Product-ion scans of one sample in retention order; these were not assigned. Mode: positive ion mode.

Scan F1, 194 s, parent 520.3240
M/Z;intensity
89.059;18.90
133.084;31.40
134.069;36.87
141.100;11.56
156.079;100.00
157.081;15.44
168.081;8.29
174.088;22.17
175.092;8.15
177.109;11.18
183.087;8.53
185.105;8.34
187.103;9.23
201.100;18.14
247.149;8.86
278.146;11.80
293.156;57.91
294.163;9.66
307.144;10.09
342.179;21.84
360.186;29.66
362.178;18.71

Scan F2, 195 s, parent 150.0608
M/Z;intensity
77.038;17.82
95.048;20.03
105.032;100.00
106.037;8.05

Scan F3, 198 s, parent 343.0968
M/Z;intensity
105.032;36.74
140.044;9.48
153.051;6.77
155.069;4.35
163.073;32.71
171.061;4.54
181.046;100.00
182.050;6.98
341.187;5.01

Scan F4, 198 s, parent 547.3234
M/Z;intensity
89.059;57.23
133.083;77.98
134.089;6.46
177.108;17.15
181.047;11.36
233.073;13.68
249.106;13.44
263.080;4.80
265.134;9.97
267.153;9.59
268.160;4.80
285.126;46.48
286.133;9.19
301.093;7.72
307.145;11.26
308.150;5.78
319.100;14.18
337.099;100.00
338.105;21.44
341.214;8.64
365.215;8.81
545.262;7.04

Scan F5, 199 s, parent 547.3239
M/Z;intensity
89.059;25.51
133.084;39.38
177.107;8.29
181.049;7.35
213.121;5.68
233.073;14.39
245.064;10.34
249.109;7.39
263.077;9.27
267.152;56.79
268.151;7.39
269.158;5.77
285.127;24.78
301.090;18.58
301.125;6.54
307.115;7.86
307.146;30.49
319.100;84.38
320.103;8.29
337.099;100.00
338.102;17.90
545.249;14.61

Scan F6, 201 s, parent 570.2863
M/Z;intensity
116.068;9.59
128.105;15.06
146.060;6.24
196.129;6.27
213.120;100.00
214.123;13.29
215.135;6.83
217.097;11.95
243.130;9.48
245.091;18.27
249.108;4.35
253.113;4.82
267.152;5.70
323.143;4.06
323.190;28.78
324.195;7.97
353.202;4.64
408.206;8.72

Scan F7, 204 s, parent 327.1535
M/Z;intensity
109.063;7.56
121.063;14.25
131.048;17.94
133.062;32.45
135.078;10.73
137.057;100.00
137.091;7.30
138.060;8.40
151.073;18.47
163.074;21.73
175.073;8.49
181.047;9.19
187.072;7.87
189.040;11.79
189.088;8.27
203.053;17.02
215.055;11.30
229.071;14.69
247.080;22.25
283.117;22.56
301.125;31.30
325.192;58.84

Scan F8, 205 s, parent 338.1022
M/Z;intensity
120.087;20.77
160.071;24.41
166.121;29.33
181.046;40.77
189.038;37.38
189.092;21.29
209.040;20.25
227.056;19.99
228.104;43.35
245.065;45.69
263.077;54.78
319.098;32.20
338.100;100.00

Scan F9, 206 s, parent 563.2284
M/Z;intensity
245.067;11.01
247.091;37.04
248.089;4.03
263.074;26.78
267.149;6.40
285.129;6.40
291.118;4.37
301.090;36.69
302.100;4.80
307.144;5.07
319.100;100.00
320.101;18.55
321.119;5.76
337.099;22.20
338.103;5.57

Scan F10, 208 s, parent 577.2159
M/Z;intensity
163.072;1.35
167.066;5.85
168.072;1.54
193.079;1.64
213.118;1.70
261.107;4.69
263.117;3.24
265.137;11.66
267.150;10.35
291.114;3.81
307.148;7.94
308.152;1.52
309.161;1.83
321.127;1.80
337.097;16.44
338.103;2.27
341.066;1.33
351.169;1.48
365.129;7.69
366.134;1.93
479.153;1.40
577.217;100.00

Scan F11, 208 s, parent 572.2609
M/Z;intensity
116.069;5.32
163.073;11.31
167.067;100.00
168.071;9.53
181.081;8.99
193.082;20.62
213.120;85.79
214.123;10.39
217.096;7.75
233.112;5.04
237.108;7.45
245.092;12.50
261.103;6.79
267.155;4.53
291.108;4.81
307.145;9.12
337.100;12.66
355.150;14.00
365.131;6.93
387.172;13.07
405.183;12.54
569.305;4.40

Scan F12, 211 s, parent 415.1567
M/Z;intensity
167.068;4.27
173.056;8.82
189.040;4.30
205.082;6.31
209.045;5.04
217.082;6.52
227.055;26.22
245.065;88.33
246.069;7.78
263.075;100.00
264.078;11.37
281.085;5.02
415.157;6.50

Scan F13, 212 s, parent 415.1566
M/Z;intensity
189.039;4.05
209.045;5.90
227.055;27.91
245.065;90.92
246.068;8.86
263.075;100.00
264.078;11.77
281.085;6.02
415.156;5.27

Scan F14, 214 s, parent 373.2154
M/Z;intensity
95.084;13.37
107.084;10.73
109.062;11.19
109.099;71.78
119.084;15.84
121.098;7.41
123.078;13.95
123.115;11.11
133.099;21.84
135.114;100.00
136.118;9.69
137.093;28.96
149.057;6.95
149.130;12.60
151.109;20.18
151.145;33.40
153.124;7.58
165.160;9.43
175.144;45.14
193.155;79.74
194.159;7.21
211.165;64.79

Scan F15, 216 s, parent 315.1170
M/Z;intensity
105.031;38.62
107.047;23.96
133.063;8.07
147.077;4.35
149.057;100.00
150.061;10.49

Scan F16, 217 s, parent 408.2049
M/Z;intensity
120.078;6.18
128.104;61.04
152.068;100.00
153.071;10.55
154.082;4.20
166.081;7.40
215.134;6.77
237.154;21.02
265.149;29.03
391.203;4.43

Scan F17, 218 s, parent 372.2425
M/Z;intensity
72.080;5.57
86.095;15.58
114.089;100.00
115.092;4.44
128.105;70.17
129.108;6.29
181.168;5.64
194.113;23.25
212.124;11.37
227.171;41.80
231.164;7.32
255.166;4.10
257.107;4.22
301.092;4.13

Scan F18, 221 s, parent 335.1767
M/Z;intensity
105.032;76.12
106.035;6.48
145.014;7.20
149.057;19.36
150.060;4.37
160.988;7.62
163.025;18.42
178.998;16.59
181.034;13.21
197.008;31.57
207.049;13.85
215.018;49.98
216.021;4.01
225.060;9.28
230.065;100.00
231.068;4.90
249.039;6.63
267.049;31.18
285.059;48.88
286.062;5.99

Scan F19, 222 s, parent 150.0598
M/Z;intensity
77.038;22.95
95.047;29.49
105.033;100.00
106.036;7.89

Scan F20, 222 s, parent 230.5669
M/Z;intensity
77.038;7.49
95.047;10.38
105.032;100.00
106.035;8.83
149.057;55.81
150.060;9.53
160.988;11.17
178.998;21.41
197.008;42.70
215.018;58.35
216.021;4.99

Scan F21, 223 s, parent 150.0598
M/Z;intensity
77.038;23.10
95.047;30.96
105.033;100.00
106.037;7.03

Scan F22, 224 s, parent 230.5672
M/Z;intensity
77.038;5.78
95.047;9.35
105.032;100.00
106.035;9.62
149.056;54.64
150.060;9.79
160.988;10.71
163.025;4.35
178.998;21.47
197.008;37.40
215.018;58.15
216.022;4.68

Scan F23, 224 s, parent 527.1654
M/Z;intensity
153.051;8.14
155.067;4.24
181.046;100.00
182.049;10.10
185.077;23.83
199.056;4.88
325.086;6.60

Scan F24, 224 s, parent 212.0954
M/Z;intensity
77.038;5.91
95.048;11.22
105.032;100.00
106.035;9.63
149.057;50.63
150.060;5.61

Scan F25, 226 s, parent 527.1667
M/Z;intensity
153.052;10.53
181.046;100.00
182.049;8.87
185.077;23.13
199.057;6.29
247.080;12.68
325.085;5.08
525.175;4.58

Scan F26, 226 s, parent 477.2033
M/Z;intensity
105.031;5.60
151.036;16.19
199.071;8.45
211.070;23.10
213.086;11.30
223.071;27.78
225.088;12.30
233.076;17.58
237.087;33.69
238.090;12.30
251.101;16.00
261.122;17.65
262.122;6.31
265.102;5.95
265.135;17.43
267.119;16.61
267.153;19.60
279.132;100.00
280.136;21.75
297.143;75.59
298.145;20.25
447.232;10.63

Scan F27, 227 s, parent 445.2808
M/Z;intensity
89.059;8.63
133.084;15.05
177.108;5.81
233.074;100.00
234.077;17.71
283.079;6.75
301.089;18.48
319.097;6.90

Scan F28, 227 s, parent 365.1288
M/Z;intensity
99.044;13.45
105.032;18.66
107.049;12.76
121.065;15.91
123.079;11.80
135.079;13.99
137.094;17.28
139.069;12.35
149.093;11.38
163.069;13.03
167.065;17.28
215.020;16.60
229.069;11.80
251.118;39.09
285.059;15.91
291.148;14.54
301.093;21.39
347.176;21.00
349.191;70.23
350.198;17.42
363.171;44.71
365.131;100.00

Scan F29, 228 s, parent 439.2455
M/Z;intensity
89.058;6.05
105.031;4.67
105.066;4.67
109.063;6.00
125.093;5.02
132.100;4.56
133.083;16.26
149.055;14.59
181.048;9.46
229.071;4.61
231.094;11.13
233.074;100.00
234.076;6.23
237.061;10.84
247.080;10.96
283.022;5.13
285.058;8.71
285.123;6.29
301.086;13.09
319.098;5.19
437.207;20.36
437.240;56.69

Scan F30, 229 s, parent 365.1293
M/Z;intensity
105.035;7.41
133.100;8.39
137.056;6.36
145.100;6.10
149.056;6.76
161.091;6.62
167.065;6.29
167.107;6.69
202.107;6.29
205.118;6.03
215.019;9.97
233.108;8.85
249.139;10.62
251.121;100.00
252.123;8.65
265.134;6.23
293.129;17.11
309.163;13.11
318.200;5.97
349.192;42.43
363.169;17.18
365.130;47.14

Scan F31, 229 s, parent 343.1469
M/Z;intensity
93.067;4.71
105.032;100.00
106.036;5.79
111.077;4.16
121.062;4.16
125.056;4.75
125.095;4.23
127.073;5.10
133.101;5.89
135.074;4.13
149.054;5.37
153.087;5.58
163.072;92.87
164.077;12.93
181.043;14.90
184.132;4.06
215.018;4.13
273.160;4.92

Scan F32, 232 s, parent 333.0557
M/Z;intensity
105.031;25.61
149.057;100.00
150.061;10.38

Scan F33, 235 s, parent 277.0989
M/Z;intensity
95.084;4.72
105.033;5.79
105.068;7.26
107.046;13.20
107.086;4.67
108.042;5.43
109.097;4.11
119.084;4.47
143.054;4.32
145.099;6.35
147.079;7.56
149.094;4.92
159.119;3.81
160.106;5.84
161.095;8.33
162.090;5.33
175.025;5.28
211.075;5.99
215.018;4.52
219.049;4.77
232.167;5.94
277.099;100.00

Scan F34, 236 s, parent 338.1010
M/Z;intensity
105.033;40.42
107.047;44.32
135.076;22.80
136.111;24.09
149.056;23.59
153.085;24.09
159.115;28.24
160.988;24.09
165.093;20.21
179.001;30.84
179.065;23.06
183.086;26.18
215.018;52.36
225.038;42.75
319.182;22.80
335.175;30.32
336.179;55.73
338.102;100.00

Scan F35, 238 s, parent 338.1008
M/Z;intensity
99.042;22.01
105.037;22.85
107.085;15.93
109.064;17.61
109.098;17.40
121.063;20.54
135.079;21.59
135.115;19.29
137.059;23.47
139.074;21.38
145.102;18.66
149.055;30.61
151.108;16.14
176.069;18.45
183.005;16.14
215.017;59.94
269.048;18.03
275.050;39.42
277.089;25.15
297.035;21.38
336.176;52.85
338.099;100.00

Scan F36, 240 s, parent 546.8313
M/Z;intensity
89.058;17.07
124.079;4.21
133.083;17.92
177.107;5.52
233.073;16.46
337.098;100.00
338.100;17.83

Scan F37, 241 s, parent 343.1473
M/Z;intensity
95.085;6.23
99.043;5.93
105.032;97.12
106.035;8.32
109.098;5.19
127.107;4.18
135.076;4.62
137.093;5.93
149.057;4.95
149.094;4.24
153.089;6.63
155.103;5.12
159.116;5.73
163.072;100.00
164.076;11.42
215.019;5.46
261.095;5.02

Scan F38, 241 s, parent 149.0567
M/Z;intensity
77.038;19.38
95.047;40.31
105.033;100.00
106.044;9.38
149.057;17.21

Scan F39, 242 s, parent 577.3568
M/Z;intensity
87.042;9.10
89.059;30.86
102.067;11.18
124.078;10.57
133.082;63.48
144.075;12.95
149.057;5.07
155.099;10.79
177.109;41.04
199.122;7.58
221.132;14.17
233.074;20.72
261.102;10.49
267.153;15.72
337.099;34.91
338.101;8.10
365.079;6.93
365.129;100.00
365.187;5.42
366.130;21.11
487.151;5.29
575.298;6.93

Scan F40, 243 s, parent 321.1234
M/Z;intensity
105.038;5.39
105.067;5.05
121.099;5.95
135.077;4.82
139.074;5.28
149.056;5.05
149.097;4.88
153.086;5.28
178.061;6.79
179.064;6.06
206.056;6.73
259.084;4.27
305.166;4.43
319.205;4.82
321.125;100.00

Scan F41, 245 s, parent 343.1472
M/Z;intensity
105.031;92.29
106.035;6.52
109.099;6.27
119.084;5.64
123.079;4.80
151.110;6.11
155.104;5.18
159.089;5.74
163.072;100.00
163.107;4.15
164.073;10.01
181.044;9.57
196.129;6.80
205.118;5.71

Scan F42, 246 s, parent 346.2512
M/Z;intensity
93.068;26.20
97.101;30.44
105.030;100.00
106.034;56.64
107.045;29.42
109.099;49.66
125.058;23.80
125.096;46.44
137.058;32.81
137.093;25.51
142.120;31.47
147.115;38.60
155.104;53.56
159.089;38.60
163.071;56.79
164.076;73.97
165.083;24.15
177.085;26.88
181.043;27.54
196.129;33.67
233.147;25.68
346.248;32.98

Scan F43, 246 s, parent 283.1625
M/Z;intensity
95.081;5.08
105.032;4.51
105.069;6.56
106.037;4.32
107.047;100.00
108.052;4.55
121.063;6.75
133.061;12.21
147.078;18.02
178.996;7.81
197.009;4.70
197.055;4.36
211.071;12.29
215.018;6.60

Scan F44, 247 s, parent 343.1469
M/Z;intensity
81.069;4.91
99.042;4.52
105.031;100.00
106.035;8.17
107.047;5.61
111.078;4.21
123.115;5.12
145.062;4.21
149.093;5.75
153.091;4.52
163.072;85.89
163.107;4.21
164.072;7.92
177.087;4.17
181.046;6.17
221.110;13.07
233.147;5.01
265.137;5.05

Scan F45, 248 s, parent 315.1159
M/Z;intensity
105.031;37.28
107.047;18.80
133.062;15.62
149.056;100.00
150.060;9.07

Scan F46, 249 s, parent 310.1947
M/Z;intensity
79.053;6.52
85.027;100.00
91.051;7.47
93.067;16.43
105.032;8.01
107.047;10.46
109.100;5.75
121.062;7.02
121.097;5.88
123.077;7.97
131.083;7.60
135.077;7.38
144.097;14.89
145.101;6.43
147.114;8.11
149.059;8.33
149.093;20.10
251.126;5.88
264.225;10.14
292.222;39.33
293.224;10.91
310.197;20.19

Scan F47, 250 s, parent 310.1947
M/Z;intensity
85.028;100.00
86.031;7.85
93.067;9.49
95.046;7.40
95.083;9.49
105.032;8.10
105.068;11.20
107.046;12.21
107.083;14.75
119.083;11.83
121.099;9.56
123.079;11.33
125.059;7.78
125.095;10.38
133.096;9.37
144.098;20.83
145.097;11.08
149.093;11.08
163.110;8.23
215.017;7.28
292.223;41.38
310.195;19.37

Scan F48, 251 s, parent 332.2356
M/Z;intensity
85.027;8.69
105.031;26.83
149.056;100.00
150.060;10.50
332.236;5.25

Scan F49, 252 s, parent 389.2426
M/Z;intensity
105.032;1.81
107.084;1.23
125.094;2.36
137.055;1.15
163.073;1.20
167.064;1.85
175.070;1.16
181.049;1.70
183.097;1.60
189.105;1.35
191.068;1.20
195.056;1.32
197.007;1.15
203.078;1.23
217.073;1.72
227.125;1.84
235.086;3.25
248.079;1.19
263.077;1.23
265.089;1.45
333.161;1.19
389.241;100.00

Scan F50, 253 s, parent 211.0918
M/Z;intensity
77.038;6.77
95.047;14.87
105.031;100.00
106.035;5.27
149.057;51.37
150.060;7.74
203.091;5.83

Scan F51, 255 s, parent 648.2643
M/Z;intensity
149.056;8.83
335.175;14.83
337.097;100.00
338.101;11.92
648.268;10.69

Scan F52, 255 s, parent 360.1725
M/Z;intensity
84.079;5.67
95.048;4.28
105.031;73.68
106.035;6.99
107.084;4.47
125.093;5.07
147.114;6.24
149.057;5.64
149.094;5.22
161.096;4.81
163.072;100.00
163.106;5.04
164.076;15.37
175.033;4.14
179.067;14.95
181.044;6.31
209.113;7.70
254.051;4.36
301.102;5.67
329.098;11.46
330.102;5.64

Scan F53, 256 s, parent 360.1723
M/Z;intensity
91.053;5.67
97.062;4.37
101.057;4.46
105.031;73.00
105.067;4.46
106.036;6.85
107.042;4.12
109.099;4.37
159.115;4.71
163.072;100.00
164.075;11.05
167.062;4.88
179.065;12.45
181.045;5.63
209.113;8.78
237.146;5.00
301.095;4.83
329.096;9.96

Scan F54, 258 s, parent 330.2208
M/Z;intensity
105.031;24.60
125.056;6.65
149.056;100.00
150.059;6.44
209.112;13.54

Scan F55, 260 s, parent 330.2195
M/Z;intensity
105.031;22.63
125.056;11.30
127.110;6.18
149.056;100.00
150.060;4.91
163.108;5.28
191.102;7.02
209.112;26.42

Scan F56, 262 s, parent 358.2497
M/Z;intensity
93.066;5.72
105.031;74.32
111.078;6.51
121.061;4.03
133.097;6.48
135.112;6.77
137.094;4.24
149.054;9.46
149.095;4.12
159.117;4.12
163.071;100.00
164.076;8.45
165.088;6.89
166.089;4.29
209.118;10.09
244.083;5.09
295.183;4.20
356.233;9.38

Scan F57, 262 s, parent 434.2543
M/Z;intensity
86.093;26.05
95.046;29.00
105.032;24.08
120.077;25.81
121.100;22.36
123.078;21.62
125.092;33.42
128.102;100.00
133.094;30.22
147.114;35.38
149.058;27.03
163.035;23.83
203.136;19.65
209.076;19.90
215.016;35.86
233.073;21.86
234.142;23.83
235.084;28.00
417.250;25.81
419.266;63.13
431.291;30.71
432.242;20.40

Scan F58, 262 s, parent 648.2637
M/Z;intensity
149.057;10.06
156.073;6.65
227.109;5.59
309.079;11.02
335.175;7.87
337.096;100.00
338.099;12.92
394.168;23.34
395.169;5.32
620.269;7.38
648.263;46.78

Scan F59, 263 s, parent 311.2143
M/Z;intensity
81.068;5.47
85.027;27.15
95.048;5.54
95.083;5.33
99.043;5.54
99.078;4.33
105.031;49.15
107.085;5.58
109.099;8.76
119.082;7.68
123.079;10.70
125.058;8.52
125.094;11.91
127.109;9.66
133.101;6.58
144.077;5.12
144.098;6.44
147.114;6.72
149.056;100.00
149.090;6.34
159.112;6.09
163.109;5.61

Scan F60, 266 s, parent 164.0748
M/Z;intensity
77.038;13.68
95.047;28.03
105.032;100.00
106.035;5.91

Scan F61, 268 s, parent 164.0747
M/Z;intensity
77.038;17.15
95.047;24.90
105.032;100.00
106.040;4.05

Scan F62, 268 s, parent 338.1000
M/Z;intensity
105.031;38.29
105.071;16.15
123.078;19.46
133.099;24.22
135.077;16.15
153.088;17.59
159.111;17.59
167.066;52.16
167.102;22.56
197.009;20.08
209.107;15.94
247.079;17.80
253.005;16.97
335.171;36.64
336.172;60.86
338.101;100.00

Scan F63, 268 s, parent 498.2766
M/Z;intensity
209.123;4.05
227.136;4.28
261.104;100.00
262.108;10.06
337.248;7.46
462.257;13.17

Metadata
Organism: Homo sapiens
MS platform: maXis
Preparation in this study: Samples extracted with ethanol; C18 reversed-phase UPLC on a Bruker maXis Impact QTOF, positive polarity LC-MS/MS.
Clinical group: healthy late preterm infant
Material: feces
Method: C18 RP-UPLC maXis Impact positive mode
MassIVE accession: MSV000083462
